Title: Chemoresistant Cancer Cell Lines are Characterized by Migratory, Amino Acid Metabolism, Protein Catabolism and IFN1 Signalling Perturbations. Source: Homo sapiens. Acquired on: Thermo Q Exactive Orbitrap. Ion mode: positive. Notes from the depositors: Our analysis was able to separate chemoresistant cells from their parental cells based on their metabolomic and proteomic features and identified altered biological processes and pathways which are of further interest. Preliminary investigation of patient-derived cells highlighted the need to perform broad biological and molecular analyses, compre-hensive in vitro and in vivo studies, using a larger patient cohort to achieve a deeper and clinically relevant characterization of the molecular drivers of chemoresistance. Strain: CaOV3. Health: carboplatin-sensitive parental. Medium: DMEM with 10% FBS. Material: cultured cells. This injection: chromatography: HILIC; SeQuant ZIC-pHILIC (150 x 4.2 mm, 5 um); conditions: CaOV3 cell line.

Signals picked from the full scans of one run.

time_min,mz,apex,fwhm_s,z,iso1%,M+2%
14.71,317.0958,3.8e6,15,-,-,-
14.71,229.1184,2.6e6,20,-,-,-
14.71,159.9959,2.6e6,15,-,-,-
14.71,174.0115,2.6e6,11,-,-,-
14.71,347.0954,2.4e6,11,-,-,-
14.71,186.0116,2.0e6,15,-,-,-
14.71,420.9871,1.3e6,12,-,-,-
14.71,370.0253,1.2e6,15,-,-,-
14.71,263.9775,1.0e6,13,-,-,-
14.71,94.0623,9.9e5,10,-,-,-
14.73,134.0190,5.1e6,13,-,-,-
14.73,402.0516,4.4e6,16,-,-,-
14.73,305.0695,3.3e6,10,-,-,-
14.73,577.9240,2.4e6,11,-,-,-
14.73,231.9701,2.1e6,12,-,-,-
14.73,363.0279,2.1e6,9,-,-,-
14.73,340.0146,1.8e6,25,-,-,-
14.73,297.9418,1.7e6,9,-,-,-
14.73,372.0413,1.2e6,15,-,-,-
14.73,579.9220,9.9e5,10,-,-,-
14.73,122.0699,9.7e5,15,-,-,-
14.74,279.9467,6.1e6,15,-,-,-
14.74,337.9053,4.4e6,14,-,-,-
14.74,282.0560,4.2e6,23,-,-,-
14.74,517.9694,1.3e6,10,-,-,-
14.74,121.0627,9.4e5,7,-,-,-
14.76,455.8196,2.2e6,12,-,-,-
14.76,575.9269,2.0e6,15,-,-,-
14.76,397.8607,1.5e6,10,-,-,-
14.76,453.8227,1.4e6,16,-,-,-
14.76,395.8644,1.3e6,17,-,-,-
14.76,573.0362,1.1e6,8,-,-,-
14.76,355.9003,1.0e6,14,-,-,-
14.76,480.9423,9.4e5,7,-,-,-
14.77,228.0374,5.6e6,19,-,-,-
14.77,191.9774,3.3e6,13,-,-,-
14.77,98.9840,2.7e6,10,-,-,-
14.77,515.0769,1.3e6,9,-,-,-
14.77,457.8166,1.2e6,8,-,-,-
14.77,448.8125,1.2e6,49,-,-,-
14.79,339.9024,3.7e6,15,-,-,-
14.79,249.9362,1.9e6,9,-,-,-
14.79,519.9657,1.9e6,13,-,-,-
14.79,193.9747,1.1e6,13,-,-,-
14.80,462.0070,3.1e6,15,-,-,-
14.80,184.1444,2.2e6,11,-,-,-
14.80,432.9986,1.4e6,8,-,-,-
14.80,633.8870,1.3e6,7,-,-,-
14.80,399.8585,1.2e6,7,-,-,-
14.80,309.8917,1.2e6,11,-,-,-
14.80,663.8298,1.1e6,5,-,-,-
14.80,670.0164,1.0e6,11,-,-,-
14.80,609.8650,1.0e6,15,-,-,-
14.80,92.0584,9.5e5,31,-,-,-
14.82,389.1213,6.5e6,12,-,-,-
14.82,310.0860,3.3e6,15,-,-,-
14.82,379.9301,2.8e6,17,-,-,-
14.82,86.0966,2.4e6,10,-,-,-
14.82,549.9097,2.2e6,15,-,-,-
14.82,343.9545,1.9e6,17,-,-,-
14.82,282.8445,1.5e6,38,-,-,-
14.82,182.8168,1.5e6,6,-,-,-
14.82,307.8948,1.3e6,12,-,-,-
14.82,345.9513,1.2e6,21,-,-,-
14.83,285.9956,5.6e6,17,-,-,-
14.83,146.9818,4.7e6,18,-,-,-
14.83,266.0107,3.3e6,17,-,-,-
14.83,206.0353,2.7e6,15,-,-,-
14.83,532.1190,1.6e6,11,-,-,-
14.83,330.0934,1.2e6,13,-,-,-
14.83,187.0810,1.1e6,22,-,-,-
14.85,433.9923,2.6e6,14,-,-,-
14.85,206.0756,2.5e6,17,-,-,-
14.85,179.0485,1.5e6,14,-,-,-
14.85,604.8487,1.4e6,28,-,-,-
14.85,388.8088,1.4e6,17,-,-,-
14.85,224.8856,1.0e6,7,-,-,-
14.85,383.9251,9.4e5,9,-,-,-
14.86,489.9547,3.4e6,15,-,-,-
14.86,513.1394,2.6e6,12,-,-,-
14.86,547.9128,2.4e6,15,-,-,-
14.86,607.8679,2.3e6,9,-,-,-
14.86,289.0797,2.0e6,15,-,-,-
14.86,381.9273,1.9e6,20,-,-,-
14.86,472.1452,1.9e6,10,-,-,-
14.86,287.9931,1.9e6,17,-,-,-
14.86,612.0581,1.7e6,10,-,-,-
14.86,162.0763,9.6e5,5,-,-,-
14.88,185.0704,4.7e6,12,-,-,-
14.88,491.9517,3.3e6,11,-,-,-
14.88,443.1400,3.1e6,14,-,-,-
14.88,337.1971,1.4e6,14,-,-,-
14.88,342.8217,1.3e6,40,-,-,-
14.88,268.0297,1.1e6,17,-,-,-
14.89,98.9841,3.4e6,13,-,-,-
14.89,267.0977,2.6e6,15,-,-,-
14.89,520.8669,2.5e6,33,-,-,-
14.89,401.9132,1.9e6,15,-,-,-
14.89,280.8476,1.8e6,37,-,-,-
14.89,403.9101,1.7e6,16,-,-,-
